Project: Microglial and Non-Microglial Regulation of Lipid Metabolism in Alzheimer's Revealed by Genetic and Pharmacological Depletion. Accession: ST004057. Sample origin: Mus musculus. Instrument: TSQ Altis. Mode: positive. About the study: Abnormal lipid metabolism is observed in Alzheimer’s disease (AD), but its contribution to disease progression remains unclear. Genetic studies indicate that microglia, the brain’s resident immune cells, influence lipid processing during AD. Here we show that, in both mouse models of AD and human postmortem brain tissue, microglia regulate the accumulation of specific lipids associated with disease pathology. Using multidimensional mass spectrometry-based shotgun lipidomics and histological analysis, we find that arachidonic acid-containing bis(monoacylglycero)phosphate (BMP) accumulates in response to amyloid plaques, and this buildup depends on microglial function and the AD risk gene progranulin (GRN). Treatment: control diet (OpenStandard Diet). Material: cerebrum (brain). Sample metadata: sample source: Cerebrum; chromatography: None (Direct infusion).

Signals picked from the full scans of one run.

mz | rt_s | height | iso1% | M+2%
998.8 | 11 | 2.4e5 | - | -
995.7 | 11 | 2.2e5 | - | -
966.7 | 11 | 2.1e5 | - | -
630.5 | 12 | 7.9e5 | - | -
902.7 | 12 | 6.1e5 | - | -
903.7 | 12 | 5.6e5 | - | -
582.2 | 12 | 4.7e5 | - | -
908.5 | 12 | 2.7e5 | - | -
958.7 | 12 | 2.4e5 | - | -
950.8 | 12 | 2.3e5 | - | -
976.5 | 12 | 2.1e5 | - | -
822.7 | 13 | 6.4e5 | - | -
556.3 | 13 | 3.2e5 | - | -
991.7 | 13 | 2.9e5 | - | -
963.6 | 13 | 2.4e5 | - | -
993.4 | 13 | 2.3e5 | - | -
608.7 | 13 | 2.3e5 | - | -
626.4 | 14 | 6.7e5 | - | -
638.5 | 14 | 3.4e5 | - | -
940.7 | 14 | 3.2e5 | - | -
824.9 | 14 | 3.0e5 | - | -
954.7 | 14 | 2.2e5 | - | -
643.5 | 15 | 1.1e6 | - | -
593.5 | 15 | 6.7e5 | - | -
714.8 | 15 | 4.2e5 | - | -
983.7 | 15 | 2.7e5 | - | -
969.4 | 15 | 2.7e5 | - | -
661.5 | 16 | 1.3e6 | 61 | -
660.5 | 16 | 7.9e5 | - | -
584.3 | 16 | 6.3e5 | - | -
985.9 | 16 | 4.2e5 | - | -
910.3 | 16 | 2.6e5 | - | -
975.6 | 16 | 2.4e5 | - | -
887.7 | 17 | 8.1e5 | - | -
886.7 | 17 | 6.2e5 | - | -
712.5 | 17 | 4.6e5 | - | -
556.8 | 17 | 2.9e5 | - | -
934.7 | 17 | 2.7e5 | - | -
988.4 | 17 | 2.2e5 | - | -
502.3 | 18 | 9.2e5 | - | -
822.3 | 18 | 3.5e5 | - | -
860.6 | 19 | 8.2e5 | - | -
626.2 | 19 | 4.5e5 | - | -
653.1 | 19 | 4.3e5 | - | -
714.1 | 19 | 4.1e5 | - | -
928.7 | 19 | 3.6e5 | - | -
699.9 | 19 | 3.5e5 | - | -
665.8 | 19 | 3.1e5 | - | -
928.3 | 19 | 2.8e5 | - | -
965.4 | 19 | 2.1e5 | - | -
581.5 | 20 | 5.7e5 | - | -
684.7 | 20 | 4.0e5 | - | -
622.9 | 20 | 3.3e5 | - | -
970.3 | 20 | 3.0e5 | - | -
625.1 | 21 | 5.5e5 | - | -
596.7 | 21 | 4.3e5 | - | -
936.6 | 21 | 4.0e5 | 82 | -
935.7 | 21 | 3.9e5 | - | -
719.0 | 21 | 3.5e5 | - | -
912.8 | 21 | 3.5e5 | - | -
690.6 | 21 | 3.5e5 | - | -
726.8 | 21 | 3.0e5 | - | -
987.7 | 21 | 2.6e5 | - | -
974.4 | 21 | 2.5e5 | - | -
855.8 | 22 | 9.0e5 | - | -
853.7 | 22 | 8.3e5 | - | -
715.6 | 22 | 6.4e5 | - | -
714.6 | 22 | 6.2e5 | - | -
530.6 | 22 | 4.4e5 | - | -
557.2 | 22 | 4.0e5 | - | -
929.8 | 22 | 3.9e5 | 75 | -
562.9 | 22 | 3.1e5 | - | -
651.1 | 22 | 3.0e5 | - | -
940.8 | 22 | 2.8e5 | - | -
907.5 | 22 | 2.7e5 | - | -
978.7 | 22 | 2.2e5 | - | -
990.0 | 22 | 2.1e5 | - | -
934.0 | 22 | 2.1e5 | - | -
950.3 | 22 | 2.1e5 | - | -
626.4 | 23 | 5.1e5 | - | -
566.3 | 23 | 4.1e5 | - | -
877.7 | 23 | 3.7e5 | - | -
619.7 | 23 | 3.7e5 | - | -
710.2 | 23 | 3.4e5 | - | -
652.1 | 23 | 2.8e5 | - | -
989.8 | 23 | 2.6e5 | - | -
985.7 | 23 | 2.6e5 | - | -
937.2 | 23 | 2.6e5 | - | -
980.8 | 23 | 2.4e5 | - | -
894.9 | 24 | 1.1e6 | 88 | -
893.8 | 24 | 1.1e6 | - | -
515.3 | 24 | 8.2e5 | - | -
611.5 | 24 | 6.1e5 | - | -
968.3 | 24 | 2.4e5 | - | -
954.2 | 24 | 2.3e5 | - | -
902.1 | 24 | 2.3e5 | - | -
828.7 | 25 | 1.1e6 | - | -
956.8 | 25 | 4.2e5 | - | -
522.1 | 25 | 4.1e5 | - | -
955.8 | 25 | 3.3e5 | - | -
797.6 | 26 | 1.5e6 | - | -
637.6 | 26 | 5.7e5 | - | -
689.8 | 26 | 3.1e5 | - | -
592.0 | 26 | 2.9e5 | - | -
974.8 | 26 | 2.6e5 | - | -
986.8 | 26 | 2.3e5 | - | -
922.3 | 26 | 2.1e5 | - | -
639.1 | 27 | 5.3e5 | - | -
979.6 | 27 | 2.4e5 | - | -
984.1 | 27 | 2.1e5 | - | -
879.8 | 28 | 9.5e5 | 56 | -
705.5 | 28 | 8.7e5 | - | -
582.4 | 28 | 4.5e5 | - | -
685.8 | 28 | 4.2e5 | - | -
636.6 | 28 | 3.2e5 | - | -
543.8 | 28 | 2.6e5 | - | -
665.8 | 28 | 2.3e5 | - | -
971.4 | 28 | 2.2e5 | - | -
923.9 | 28 | 2.0e5 | - | -
559.4 | 29 | 1.0e6 | - | -
561.6 | 29 | 5.6e5 | - | -
640.6 | 29 | 4.4e5 | - | -
621.1 | 29 | 3.4e5 | - | -
942.7 | 29 | 2.9e5 | - | -
919.0 | 29 | 2.3e5 | - | -
824.7 | 30 | 6.1e5 | - | -
642.5 | 30 | 5.9e5 | - | -
921.7 | 30 | 4.1e5 | - | -
990.8 | 30 | 3.6e5 | - | -
579.7 | 30 | 2.9e5 | - | -
889.9 | 30 | 2.1e5 | - | -
883.8 | 31 | 9.4e5 | - | -
825.8 | 31 | 5.4e5 | - | -
598.5 | 31 | 5.1e5 | - | -
943.7 | 31 | 4.1e5 | - | -
667.3 | 31 | 3.0e5 | - | -
940.0 | 31 | 2.6e5 | - | -
541.7 | 31 | 2.2e5 | - | -
984.8 | 31 | 2.1e5 | - | -
713.6 | 32 | 5.2e5 | - | -
709.5 | 32 | 5.1e5 | - | -
926.8 | 32 | 2.7e5 | - | -
627.5 | 33 | 1.2e6 | - | -
626.7 | 33 | 4.7e5 | - | -
964.9 | 33 | 2.6e5 | - | -
959.4 | 33 | 2.3e5 | - | -
622.0 | 33 | 2.3e5 | - | -
607.8 | 33 | 2.1e5 | - | -
717.6 | 34 | 7.8e5 | - | -
882.8 | 34 | 5.6e5 | - | -
685.1 | 34 | 4.9e5 | - | -
998.7 | 34 | 4.6e5 | - | -
852.3 | 34 | 3.2e5 | - | -
924.1 | 34 | 2.4e5 | - | -
951.7 | 35 | 3.7e5 | 71 | -
953.7 | 35 | 2.7e5 | - | -
946.4 | 35 | 2.3e5 | - | -
678.0 | 35 | 2.1e5 | - | -
644.6 | 36 | 7.4e5 | - | -
948.0 | 36 | 4.2e5 | - | -
947.1 | 36 | 3.0e5 | - | -
980.3 | 36 | 2.1e5 | - | -
977.0 | 36 | 2.1e5 | - | -
869.8 | 37 | 1.6e6 | 35 | -
868.8 | 37 | 1.6e6 | - | -
601.6 | 37 | 6.6e5 | - | -
941.8 | 37 | 4.4e5 | - | -
981.7 | 37 | 3.7e5 | 73 | -
971.8 | 37 | 3.0e5 | - | -
878.3 | 37 | 2.6e5 | - | -
827.7 | 38 | 9.9e5 | - | -
585.5 | 38 | 8.4e5 | 39 | -
876.7 | 38 | 3.9e5 | - | -
922.8 | 38 | 3.9e5 | - | -
630.1 | 38 | 3.0e5 | - | -
578.4 | 38 | 2.8e5 | - | -
959.0 | 38 | 2.6e5 | - | -
973.8 | 38 | 2.6e5 | - | -
980.8 | 38 | 2.6e5 | - | -
935.4 | 38 | 2.4e5 | - | -
873.9 | 38 | 2.4e5 | - | -
910.3 | 38 | 2.3e5 | - | -
881.7 | 39 | 1.2e6 | - | -
596.5 | 39 | 5.1e5 | - | -
619.2 | 39 | 3.0e5 | - | -
936.1 | 39 | 2.7e5 | - | -
908.1 | 39 | 2.1e5 | - | -
889.9 | 40 | 7.1e5 | - | -
890.8 | 40 | 6.8e5 | - | -
590.9 | 40 | 3.9e5 | - | -
903.3 | 40 | 3.0e5 | - | -
656.7 | 40 | 2.6e5 | - | -
889.7 | 41 | 6.1e5 | - | -
535.4 | 41 | 5.0e5 | - | -
577.1 | 41 | 4.7e5 | - | -
557.6 | 41 | 3.7e5 | - | -
571.7 | 41 | 3.4e5 | - | -
612.7 | 41 | 2.7e5 | - | -
666.9 | 41 | 2.5e5 | - | -
859.7 | 42 | 8.6e5 | - | -
594.5 | 42 | 3.1e5 | - | -
949.4 | 42 | 2.2e5 | - | -
659.5 | 43 | 1.2e6 | 28 | -
521.3 | 43 | 4.7e5 | - | -
918.8 | 43 | 4.0e5 | - | -
875.3 | 43 | 2.5e5 | - | -
955.4 | 43 | 2.1e5 | - | -
911.6 | 44 | 3.3e5 | - | -
970.2 | 44 | 3.2e5 | - | -
676.8 | 44 | 2.9e5 | - | -
874.7 | 44 | 2.6e5 | - | -
931.0 | 44 | 2.3e5 | - | -
998.9 | 44 | 2.2e5 | - | -
973.2 | 44 | 2.2e5 | - | -
540.5 | 45 | 3.6e5 | - | -
522.9 | 45 | 3.5e5 | - | -
961.7 | 45 | 3.4e5 | - | -
824.4 | 45 | 3.3e5 | - | -
875.7 | 45 | 3.0e5 | - | -
982.3 | 45 | 2.6e5 | - | -
567.4 | 46 | 5.5e5 | - | -
632.6 | 46 | 5.5e5 | - | -
957.8 | 46 | 5.1e5 | - | -
596.2 | 46 | 4.0e5 | - | -
650.9 | 46 | 3.2e5 | - | -
946.1 | 46 | 2.5e5 | - | -
606.9 | 46 | 2.3e5 | - | -
922.4 | 46 | 2.1e5 | - | -
923.0 | 46 | 2.1e5 | - | -
939.8 | 47 | 6.1e5 | - | -
938.8 | 47 | 4.4e5 | - | -
909.7 | 47 | 3.6e5 | - | -
585.0 | 47 | 3.5e5 | - | -
912.0 | 47 | 3.0e5 | - | -
938.1 | 47 | 2.9e5 | - | -
906.4 | 47 | 2.6e5 | - | -
614.8 | 47 | 2.3e5 | - | -
975.7 | 47 | 2.3e5 | - | -
599.4 | 48 | 1.1e6 | - | -
916.8 | 48 | 5.6e5 | - | -
540.2 | 48 | 2.4e5 | - | -
972.4 | 48 | 2.1e5 | - | -
513.0 | 49 | 5.0e5 | - | -
904.7 | 49 | 3.4e5 | - | -
977.8 | 49 | 2.4e5 | - | -
982.0 | 49 | 2.3e5 | - | -
891.8 | 50 | 1.3e6 | 79 | -
626.7 | 50 | 3.3e5 | - | -
923.8 | 50 | 2.6e5 | - | -
989.6 | 50 | 2.1e5 | - | -
609.3 | 51 | 5.0e5 | - | -
952.9 | 51 | 2.1e5 | - | -
611.4 | 52 | 5.1e5 | - | -
705.2 | 52 | 4.1e5 | - | -
932.0 | 52 | 3.1e5 | - | -
878.4 | 52 | 3.0e5 | - | -
953.4 | 52 | 2.2e5 | - | -
930.5 | 52 | 2.1e5 | - | -
570.6 | 53 | 6.0e5 | - | -
883.9 | 53 | 5.0e5 | - | -
716.0 | 53 | 3.1e5 | - | -
981.1 | 53 | 2.2e5 | - | -
963.7 | 53 | 2.2e5 | - | -
653.6 | 54 | 4.6e5 | - | -
996.7 | 54 | 3.9e5 | 73 | -
995.2 | 54 | 3.4e5 | - | -
995.8 | 54 | 3.2e5 | - | -
564.6 | 54 | 2.9e5 | - | -
664.7 | 54 | 2.2e5 | - | -
992.7 | 54 | 2.1e5 | - | -
822.0 | 54 | 2.1e5 | - | -
536.5 | 55 | 3.5e5 | - | -
917.7 | 55 | 3.1e5 | - | -
649.9 | 55 | 2.7e5 | - | -
979.8 | 55 | 2.3e5 | - | -
951.6 | 55 | 2.1e5 | - | -
750.3 | 56 | 6.2e5 | - | -
531.3 | 56 | 4.6e5 | - | -
901.7 | 56 | 3.6e5 | - | -
709.0 | 56 | 3.3e5 | - | -
873.6 | 56 | 3.0e5 | - | -
609.6 | 56 | 2.9e5 | - | -
912.7 | 56 | 2.8e5 | - | -
954.8 | 56 | 2.6e5 | - | -
953.8 | 56 | 2.6e5 | - | -
985.9 | 56 | 2.2e5 | - | -
726.6 | 57 | 5.5e5 | - | -
647.2 | 57 | 4.7e5 | - | -
651.5 | 57 | 3.8e5 | - | -
933.5 | 57 | 3.8e5 | - | -
971.9 | 57 | 2.8e5 | - | -
946.8 | 57 | 2.7e5 | 68 | -
921.9 | 57 | 2.5e5 | - | -
987.4 | 57 | 2.4e5 | - | -
964.6 | 57 | 2.0e5 | - | -
958.7 | 58 | 5.3e5 | 74 | -
719.3 | 58 | 3.5e5 | - | -
541.5 | 58 | 3.2e5 | - | -
714.3 | 58 | 2.9e5 | - | -
972.8 | 58 | 2.8e5 | - | -
963.0 | 58 | 2.5e5 | - | -
677.7 | 58 | 2.5e5 | - | -
983.8 | 59 | 5.8e5 | 44 | -
599.5 | 59 | 5.7e5 | - | -
677.1 | 59 | 3.3e5 | - | -
579.6 | 59 | 3.3e5 | - | -
625.7 | 59 | 3.1e5 | - | -
985.6 | 59 | 2.5e5 | 73 | -
969.8 | 59 | 2.4e5 | - | -
994.8 | 59 | 2.1e5 | - | -
872.7 | 60 | 5.2e5 | - | -
881.5 | 60 | 5.0e5 | - | -
749.7 | 60 | 4.4e5 | - | -
640.4 | 60 | 3.6e5 | - | -
710.3 | 60 | 3.5e5 | - | -
725.8 | 60 | 3.2e5 | - | -
610.5 | 60 | 2.9e5 | - | -
611.9 | 60 | 2.7e5 | - | -
919.2 | 60 | 2.4e5 | - | -
948.6 | 60 | 2.2e5 | - | -
666.8 | 60 | 2.2e5 | - | -
945.5 | 301 | 2.6e5 | - | -
909.5 | 301 | 2.5e5 | - | -
912.1 | 302 | 2.3e5 | - | -
973.6 | 305 | 3.3e5 | - | -
884.4 | 305 | 2.2e5 | - | -
708.2 | 306 | 2.6e5 | - | -
917.8 | 307 | 2.2e5 | - | -
613.2 | 308 | 3.1e5 | - | -
925.4 | 308 | 2.1e5 | - | -
863.6 | 309 | 3.3e5 | - | -
897.4 | 309 | 2.8e5 | - | -
619.7 | 309 | 2.3e5 | - | -
903.5 | 309 | 2.1e5 | - | -
854.2 | 309 | 3.3e5 | - | -
675.8 | 310 | 2.3e5 | - | -
779.8 | 311 | 3.7e5 | - | -
879.4 | 311 | 2.2e5 | - | -
997.2 | 311 | 2.2e5 | - | -
653.3 | 312 | 3.6e5 | - | -
845.5 | 312 | 3.3e5 | - | -
950.1 | 312 | 2.3e5 | - | -
887.3 | 312 | 2.3e5 | - | -
778.2 | 313 | 5.5e5 | - | -
723.3 | 313 | 5.3e5 | - | -
998.8 | 313 | 4.2e5 | - | -
733.6 | 313 | 3.2e5 | - | -
939.2 | 313 | 2.2e5 | - | -
659.0 | 313 | 3.0e5 | - | -
626.5 | 313 | 2.5e5 | - | -
688.3 | 313 | 2.4e5 | - | -
971.1 | 313 | 2.1e5 | - | -
717.1 | 314 | 2.1e5 | - | -
998.1 | 315 | 2.1e5 | - | -
926.9 | 315 | 2.0e5 | - | -
904.6 | 316 | 2.3e5 | - | -
895.9 | 317 | 3.3e5 | - | -
873.1 | 317 | 2.8e5 | - | -
852.2 | 317 | 2.7e5 | - | -
929.6 | 317 | 2.7e5 | - | -
961.0 | 317 | 2.1e5 | 87 | -
892.0 | 317 | 3.2e5 | - | -
621.5 | 317 | 3.1e5 | - | -
733.8 | 317 | 2.8e5 | - | -
924.9 | 317 | 2.1e5 | - | -
984.6 | 317 | 2.1e5 | - | -
689.8 | 318 | 2.9e5 | - | -
728.0 | 318 | 2.6e5 | - | -
895.0 | 319 | 2.8e5 | - | -
967.8 | 319 | 2.2e5 | 70 | -
909.9 | 320 | 2.3e5 | - | -
665.2 | 320 | 2.2e5 | - | -
825.0 | 321 | 2.9e5 | - | -
911.4 | 321 | 2.6e5 | - | -
748.0 | 322 | 3.9e5 | - | -
977.8 | 322 | 3.0e5 | 86 | -
707.8 | 322 | 2.4e5 | - | -
920.0 | 322 | 2.3e5 | - | -
932.3 | 322 | 2.2e5 | - | -
928.4 | 322 | 2.2e5 | - | -
611.0 | 323 | 2.4e5 | - | -
997.3 | 324 | 2.3e5 | - | -
651.1 | 324 | 2.3e5 | - | -
845.8 | 325 | 3.2e5 | - | -
961.6 | 325 | 2.3e5 | - | -
653.9 | 325 | 3.3e5 | - | -
884.5 | 325 | 2.7e5 | - | -
676.1 | 325 | 2.5e5 | - | -
685.3 | 325 | 2.2e5 | - | -
900.0 | 327 | 2.6e5 | - | -
996.1 | 327 | 2.4e5 | - | -
933.9 | 327 | 2.3e5 | - | -
725.8 | 327 | 2.3e5 | - | -
945.2 | 327 | 2.1e5 | 75 | -
877.8 | 328 | 3.2e5 | - | -
667.6 | 328 | 2.9e5 | - | -
989.3 | 328 | 2.1e5 | - | -
927.5 | 329 | 3.5e5 | - | -
926.6 | 329 | 3.0e5 | - | -
873.4 | 329 | 2.9e5 | 67 | -
